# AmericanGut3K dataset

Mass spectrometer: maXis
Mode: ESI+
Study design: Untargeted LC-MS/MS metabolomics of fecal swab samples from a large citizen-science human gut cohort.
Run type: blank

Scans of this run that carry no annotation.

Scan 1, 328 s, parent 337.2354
82.0296[78]
82.9451[75]
136.0055[75]
141.1274[53]
149.9420[61]
175.1149[61]
180.9483[70]
207.1193[56]
216.9773[58]
266.8994[75]
267.9627[67]
289.8802[95]
291.1978[100]
304.9076[83]
308.9046[95]
313.2004[47]
317.8800[58]
335.2234[78]
337.2337[999]

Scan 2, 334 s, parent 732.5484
117.0905[854]
118.0913[248]
173.0852[248]
175.1274[401]
270.1434[256]
291.2137[222]
309.2252[205]
352.1040[213]
353.2078[137]
367.2715[256]
368.0290[171]
417.0393[171]
425.3121[137]
453.2597[213]
467.0475[179]
507.1479[256]
562.3867[265]
655.0540[145]
659.4124[196]
673.8265[239]
691.9976[179]
698.5855[230]
703.0140[154]
706.9750[137]
715.5165[999]
729.3577[205]
732.5522[862]

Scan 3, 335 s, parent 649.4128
140.0730[77]
209.0124[59]
212.9813[59]
245.0574[59]
341.0400[52]
366.9344[59]
373.0122[61]
505.3311[43]
543.0651[39]
582.9443[41]
603.4040[48]
604.4190[48]
622.0108[57]
626.0482[57]
647.3066[80]
649.4111[999]

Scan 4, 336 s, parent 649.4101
117.0856[38]
123.0057[28]
139.0714[29]
145.0608[41]
159.1378[38]
210.9342[56]
231.0889[26]
243.0233[26]
317.0637[36]
347.9053[54]
371.1616[41]
387.0963[29]
391.1926[44]
441.1555[33]
483.1816[36]
507.0647[26]
508.0221[39]
523.1604[36]
533.3347[26]
537.0041[39]
603.4076[152]
604.4097[29]
619.1039[47]
649.4117[999]

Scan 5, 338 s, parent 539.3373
87.0442[999]
117.0919[104]
145.0923[178]
157.1202[73]
203.1254[203]
204.1295[90]
212.0970[54]
235.0936[56]
250.8257[62]
261.1576[48]
261.1743[51]
264.1737[71]
348.2295[51]
362.4448[71]
443.8286[65]
482.8665[85]
489.4678[71]

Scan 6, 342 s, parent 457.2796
119.0849[78]
230.0001[44]
270.2104[60]
279.1575[53]
292.1043[46]
295.1947[39]
314.0586[37]
341.0225[48]
383.1707[62]
401.0095[41]
411.2736[143]
415.2612[48]
440.2607[39]
455.2119[37]
457.2785[999]

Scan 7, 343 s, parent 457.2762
144.9555[81]
197.0995[81]
299.8045[48]
305.0317[68]
350.1654[51]
409.2073[58]
411.2707[71]
415.2205[46]
415.9630[58]
429.3067[76]
435.4991[94]
455.3125[79]
457.2748[999]

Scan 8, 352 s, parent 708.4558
102.0680[225]
283.0345[186]
482.5404[333]
649.1992[186]
661.4468[534]
662.4529[124]
664.5381[147]
687.1241[139]
708.4583[999]

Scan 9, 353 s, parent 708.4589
132.9278[214]
135.0293[190]
180.9858[230]
198.1284[143]
227.0076[159]
252.1323[206]
282.0021[143]
319.2089[174]
367.0989[135]
431.1952[301]
434.9486[222]
540.0211[135]
603.4056[174]
621.9609[151]
643.0250[127]
652.2651[222]
661.4325[333]
662.4327[198]
669.2460[143]
705.4653[214]
708.4548[999]

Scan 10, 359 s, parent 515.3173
117.0669[125]
157.1243[91]
163.0236[81]
175.9810[108]
244.0896[78]
411.2757[196]
440.3038[81]
447.9461[61]
453.4628[78]
498.5251[108]
515.3201[999]

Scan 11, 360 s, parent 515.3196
168.0361[60]
226.9451[65]
241.0014[55]
253.1333[47]
275.2211[70]
286.1423[70]
393.2641[67]
411.2774[60]
416.0304[40]
440.1504[42]
454.1731[77]
455.9031[62]
464.0190[65]
469.3112[115]
470.3180[45]
486.3358[40]
494.2082[40]
512.3619[75]
515.3141[999]

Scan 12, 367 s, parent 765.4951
133.1048[58]
156.9913[44]
262.1810[48]
269.2260[48]
276.1216[62]
364.1790[46]
409.2917[48]
429.7508[37]
509.0500[53]
603.3941[41]
714.1777[58]
716.9296[44]
719.4984[58]
738.4785[74]
751.8992[51]
762.5507[51]
765.4922[999]

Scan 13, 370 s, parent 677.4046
88.0497[62]
222.9956[79]
319.2229[52]
320.2276[73]
369.2684[49]
381.1975[60]
483.3638[52]
501.9482[90]
588.9999[54]
593.1499[43]
631.3998[117]
633.4106[103]
635.4008[71]
638.9782[57]
655.0575[49]
673.4648[98]
674.4573[46]
675.5241[43]
677.4061[999]

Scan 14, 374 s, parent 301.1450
81.0700[660]
95.0144[446]
101.0489[482]
129.1048[624]
148.1160[321]
209.1427[375]
282.2792[999]
283.1422[482]
283.1806[999]
285.2601[482]
296.8727[500]
299.1191[285]

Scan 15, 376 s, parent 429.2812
83.0822[95]
107.9664[71]
131.9748[80]
149.0894[71]
207.0467[48]
250.0777[62]
256.8953[62]
302.1419[54]
338.8120[65]
417.8153[77]
427.2962[137]
429.2839[999]

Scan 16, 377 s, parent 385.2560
93.0689[42]
109.0317[31]
142.9453[36]
195.1186[28]
263.1352[44]
307.1490[36]
333.3192[44]
341.1951[30]
369.2057[27]
383.3096[35]
385.2537[999]

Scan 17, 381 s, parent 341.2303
143.0524[43]
157.0673[94]
262.9822[60]
270.8711[77]
286.9876[48]
307.1634[51]
318.9024[60]
323.2418[46]
341.2283[999]

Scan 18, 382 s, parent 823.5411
80.9461[78]
256.1572[86]
348.9654[92]
359.0470[52]
365.2668[49]
506.0982[89]
511.1829[92]
519.2584[107]
536.9668[55]
545.3613[60]
556.9540[60]
585.2507[46]
585.4104[46]
589.3614[78]
611.0176[69]
694.0830[52]
703.2408[52]
737.0435[46]
777.5146[49]
778.5201[49]
787.1951[49]
809.4498[66]
819.5881[49]
823.5399[999]

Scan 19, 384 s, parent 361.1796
91.0582[108]
113.0243[86]
145.0150[105]
246.9081[54]
305.2518[89]
327.2663[73]
361.1776[999]

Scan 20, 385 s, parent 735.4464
133.0892[85]
184.0569[66]
191.9107[85]
226.1220[80]
232.0664[74]
269.2214[42]
276.1266[61]
307.2076[72]
359.1551[85]
373.9877[53]
380.1473[74]
437.1953[48]
441.2967[42]
495.2697[45]
501.6923[50]
573.3646[45]
574.2311[77]
585.2953[90]
587.4172[58]
609.5406[69]
609.9938[48]
631.3937[111]
636.2910[58]
644.4471[48]
689.4355[201]
690.3765[48]
690.4526[53]
691.4515[42]
692.9317[56]
695.1656[66]
732.4910[45]
732.5380[42]
735.4517[999]

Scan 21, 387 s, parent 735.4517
87.0451[121]
88.0455[34]
205.0153[33]
267.0219[32]
284.8647[31]
285.1263[36]
292.2228[29]
340.9332[28]
350.9267[42]
371.1530[29]
459.1447[24]
466.8933[20]
487.3306[26]
545.1047[24]
547.3323[32]
557.3067[23]
573.3820[23]
586.4040[29]
589.3448[27]
631.4064[91]
633.4156[23]
689.4440[46]
690.1779[24]
690.4590[97]
691.4266[36]
698.3824[32]
704.4326[29]
705.4441[38]
731.2379[28]
731.5000[22]
732.2457[22]
732.5115[23]
735.4507[999]

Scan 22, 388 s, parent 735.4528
87.0469[52]
159.0973[41]
203.1237[39]
204.0850[37]
215.1055[41]
217.0286[46]
247.1612[30]
321.1846[30]
449.3540[58]
482.9407[29]
490.9922[47]
574.3583[34]
575.3370[46]
631.4056[36]
632.4038[39]
685.2701[30]
689.4336[127]
690.4536[51]
701.3253[61]
716.3712[32]
731.4976[30]
732.5132[29]
735.4492[999]

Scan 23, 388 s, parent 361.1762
268.2770[75]
271.1625[75]
287.9826[64]
304.1975[52]
314.9609[64]
328.2709[81]
335.8321[64]
343.2268[64]
359.3705[49]
361.1785[999]

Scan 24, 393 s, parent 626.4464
87.0424[29]
125.9958[31]
133.0892[27]
153.0084[30]
170.9624[49]
186.9621[40]
210.9178[40]
212.9138[34]
215.1631[58]
228.9747[37]
229.9213[47]
245.9383[99]
247.9263[35]
249.9590[37]
254.9281[29]
274.9354[51]
289.9431[110]
291.9460[52]
308.9445[36]
311.9441[37]
331.9560[80]
332.9538[82]
333.9623[29]
392.9772[43]
393.9693[87]
396.9832[36]
453.2964[29]
541.0132[41]
559.0268[32]
579.9666[30]
583.2712[31]
622.0341[30]
622.9093[37]
623.0342[999]
624.0344[388]
624.2552[41]

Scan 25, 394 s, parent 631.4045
107.9643[58]
210.1299[52]
271.1544[58]
273.9691[61]
295.9944[55]
309.8477[61]
310.3545[140]
343.2264[52]
363.1632[52]
377.0232[50]
414.8396[67]
506.9607[55]
564.0624[47]
585.3812[70]
587.2631[61]
605.5164[76]
614.9769[90]
628.4567[137]
631.4019[999]

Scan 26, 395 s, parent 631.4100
149.0943[79]
217.0984[61]
319.1985[73]
513.0146[70]
527.3520[67]
543.3433[64]
551.3258[73]
572.1689[58]
581.9153[55]
585.3903[158]
587.3935[76]
590.3604[64]
627.4717[61]
631.4025[999]

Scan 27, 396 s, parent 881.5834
89.0586[70]
117.0938[76]
261.1003[82]
268.8515[101]
283.1729[63]
302.3246[54]
305.1991[60]
353.0229[76]
404.9715[67]
470.3231[67]
490.1099[67]
566.9719[76]
789.1488[63]
847.1519[101]
865.0978[51]
878.6136[89]
879.0544[101]
879.6382[276]
881.5796[999]

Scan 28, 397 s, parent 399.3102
97.1022[77]
134.9729[49]
179.1394[58]
303.2630[63]
331.9409[44]
343.2276[40]
357.0021[95]
357.2209[40]
379.3268[58]
381.3154[51]
397.2108[49]
397.3204[58]
399.3097[999]

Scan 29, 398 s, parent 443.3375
165.0509[62]
233.1806[41]
308.9241[41]
369.9698[47]
402.0109[60]
427.1685[52]
441.2397[33]
441.3166[54]
443.3354[999]

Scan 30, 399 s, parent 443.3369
239.2324[45]
284.7740[78]
323.2498[88]
343.7889[78]
441.2938[58]
443.3372[999]
